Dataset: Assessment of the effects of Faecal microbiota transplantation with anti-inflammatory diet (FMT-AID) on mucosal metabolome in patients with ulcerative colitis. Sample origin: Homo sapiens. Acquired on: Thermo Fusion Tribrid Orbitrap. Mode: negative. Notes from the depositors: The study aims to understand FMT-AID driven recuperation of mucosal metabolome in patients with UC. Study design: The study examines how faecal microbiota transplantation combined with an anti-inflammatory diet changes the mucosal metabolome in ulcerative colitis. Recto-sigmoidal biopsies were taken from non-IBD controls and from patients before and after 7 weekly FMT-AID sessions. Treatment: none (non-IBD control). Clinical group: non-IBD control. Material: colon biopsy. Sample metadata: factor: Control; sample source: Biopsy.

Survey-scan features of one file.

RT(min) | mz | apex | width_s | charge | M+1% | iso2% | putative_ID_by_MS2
0.75 | 204.018 | 7.3e6 | 8 | 1 | 2 | 3 |
0.75 | 306.046 | 6.7e6 | 7 | - | - | - |
0.75 | 105.017 | 5.2e6 | 8 | - | - | - |
0.75 | 260.046 | 5.2e6 | 7 | - | - | - |
0.75 | 305.049 | 4.8e6 | 7 | - | - | - |
0.75 | 216.039 | 4.2e6 | 7 | - | - | - |
0.75 | 307.042 | 3.9e6 | 7 | - | - | - |
0.75 | 175.021 | 3.3e6 | 7 | - | - | - |
0.75 | 174.024 | 3.3e6 | 7 | 1 | 14 | 60 |
0.75 | 88.040 | 3.2e6 | 8 | - | - | - |
0.75 | 177.019 | 2.7e6 | 7 | - | - | - |
0.75 | 104.021 | 2.5e6 | 7 | - | - | - |
0.75 | 151.023 | 2.3e6 | 7 | - | - | - |
0.75 | 304.053 | 1.9e6 | 7 | - | - | - |
0.75 | 205.051 | 1.8e6 | 7 | - | - | - |
0.75 | 203.021 | 1.7e6 | 8 | 1 | 3 | 7 |
0.75 | 249.021 | 1.6e6 | 10 | - | - | - |
0.75 | 204.054 | 1.6e6 | 7 | - | - | - |
0.75 | 248.025 | 1.4e6 | 8 | - | - | - |
0.75 | 159.008 | 1.3e6 | 10 | - | - | - |
0.75 | 173.028 | 1.2e6 | 7 | - | - | - |
0.75 | 131.014 | 1.0e6 | 7 | - | - | - |
0.75 | 150.026 | 1.0e6 | 7 | - | - | - |
0.75 | 318.066 | 1.0e6 | 7 | - | - | - |
0.75 | 158.012 | 9.6e5 | 8 | - | - | - |
0.75 | 259.050 | 8.9e5 | 7 | - | - | - |
0.75 | 319.062 | 8.1e5 | 7 | - | - | - |
0.75 | 249.059 | 7.8e5 | 7 | - | - | - |
0.75 | 202.019 | 7.4e5 | 7 | - | - | - |
0.75 | 146.042 | 7.3e5 | 8 | - | - | - |
0.75 | 130.017 | 7.3e5 | 7 | - | - | - |
0.75 | 310.126 | 7.2e5 | 5 | - | - | - |
0.75 | 248.062 | 7.0e5 | 7 | - | - | - |
0.75 | 203.016 | 6.9e5 | 7 | - | - | - |
0.75 | 332.042 | 6.5e5 | 7 | - | - | - |
0.75 | 288.035 | 6.2e5 | 7 | - | - | - |
0.75 | 236.042 | 5.9e5 | 7 | - | - | - |
0.75 | 362.073 | 5.3e5 | 7 | - | - | - |
0.75 | 264.043 | 5.2e5 | 7 | - | - | - |
0.75 | 247.029 | 5.2e5 | 8 | - | - | - |
0.75 | 149.024 | 4.7e5 | 7 | - | - | - |
0.75 | 215.042 | 4.5e5 | 7 | - | - | - |
0.75 | 193.031 | 4.5e5 | 7 | - | - | - |
0.75 | 317.069 | 4.5e5 | 7 | - | - | - |
0.75 | 280.049 | 4.3e5 | 7 | - | - | - |
0.75 | 192.035 | 4.3e5 | 7 | - | - | - |
0.75 | 350.053 | 4.1e5 | 7 | - | - | - |
0.75 | 303.056 | 4.0e5 | 7 | - | - | - |
0.75 | 313.129 | 3.7e5 | 5 | - | - | - |
0.75 | 132.033 | 3.4e5 | 8 | - | - | - |
0.75 | 107.016 | 3.2e5 | 17 | - | - | - |
0.75 | 299.098 | 3.2e5 | 12 | - | - | - |
0.75 | 349.056 | 3.0e5 | 7 | - | - | - |
0.77 | 387.115 | 3.9e6 | 8 | 1 | 14 | - |
0.77 | 488.163 | 3.6e6 | 7 | 1 | 16 | - |
0.77 | 130.062 | 3.3e6 | 7 | - | - | - |
0.77 | 474.147 | 2.2e6 | 7 | - | - | - |
0.77 | 341.110 | 1.4e6 | 8 | - | - | - |
0.77 | 445.054 | 9.5e5 | 14 | - | - | - |
0.77 | 203.067 | 9.2e5 | 7 | - | - | - |
0.77 | 466.124 | 9.1e5 | 7 | - | - | - |
0.77 | 161.045 | 7.1e5 | 7 | - | - | - |
0.77 | 367.136 | 5.2e5 | 7 | - | - | - |
0.77 | 482.129 | 5.0e5 | 7 | - | - | - |
0.77 | 233.078 | 4.0e5 | 8 | - | - | - |
0.77 | 119.035 | 3.1e5 | 8 | - | - | - |
0.80 | 549.168 | 7.4e6 | 5 | 1 | 21 | - |
0.80 | 425.082 | 6.0e6 | 7 | 1 | 13 | 8 |
0.80 | 181.072 | 2.0e6 | 7 | - | - | - |
0.80 | 195.051 | 1.3e6 | 8 | - | - | - |
0.80 | 275.073 | 5.8e5 | 7 | - | - | - |
0.80 | 274.077 | 5.6e5 | 8 | - | - | - |
0.80 | 209.067 | 5.2e5 | 5 | - | - | - |
0.80 | 503.163 | 4.9e5 | 5 | - | - | - |
0.80 | 266.089 | 4.4e5 | 8 | - | - | - |
0.80 | 229.083 | 4.1e5 | 5 | - | - | - |
0.80 | 220.083 | 3.5e5 | 7 | - | - | - |
0.80 | 319.080 | 3.0e5 | 5 | - | - | - |
0.83 | 132.013 | 4.4e6 | 7 | - | - | - |
0.83 | 135.030 | 2.4e6 | 10 | - | - | - |
0.83 | 601.140 | 2.3e6 | 7 | 1 | 19 | - |
0.83 | 439.087 | 1.6e6 | 7 | 1 | 11 | - | C12H24O15P-
0.83 | 165.040 | 9.6e5 | 10 | - | - | - |
0.83 | 244.023 | 6.9e5 | 9 | - | - | - | C5H11NO8P-
0.83 | 274.105 | 5.4e5 | 9 | - | - | - |
0.83 | 318.060 | 5.0e5 | 7 | - | - | - |
0.83 | 277.034 | 4.8e5 | 7 | - | - | - |
0.83 | 322.045 | 3.7e5 | 11 | - | - | - |
0.83 | 763.194 | 3.0e5 | 7 | 1 | 28 | - |
0.86 | 96.970 | 1.2e7 | 7 | - | - | - | H2O4P-
0.86 | 171.043 | 1.2e6 | 9 | - | - | - |
0.86 | 539.140 | 1.0e6 | 9 | 1 | 16 | 27 |
0.86 | 523.059 | 9.9e5 | 7 | 1 | 13 | - |
0.86 | 256.060 | 6.5e5 | 9 | - | - | - |
0.86 | 160.935 | 4.3e5 | 16 | - | - | - |
0.86 | 173.040 | 4.0e5 | 5 | - | - | - |
0.86 | 237.989 | 3.4e5 | 14 | - | - | - |
0.86 | 140.977 | 3.4e5 | 12 | - | - | - |
0.86 | 193.036 | 3.2e5 | 11 | - | - | - |
0.89 | 215.033 | 1.3e6 | 9 | - | - | - | C5H12O7P-
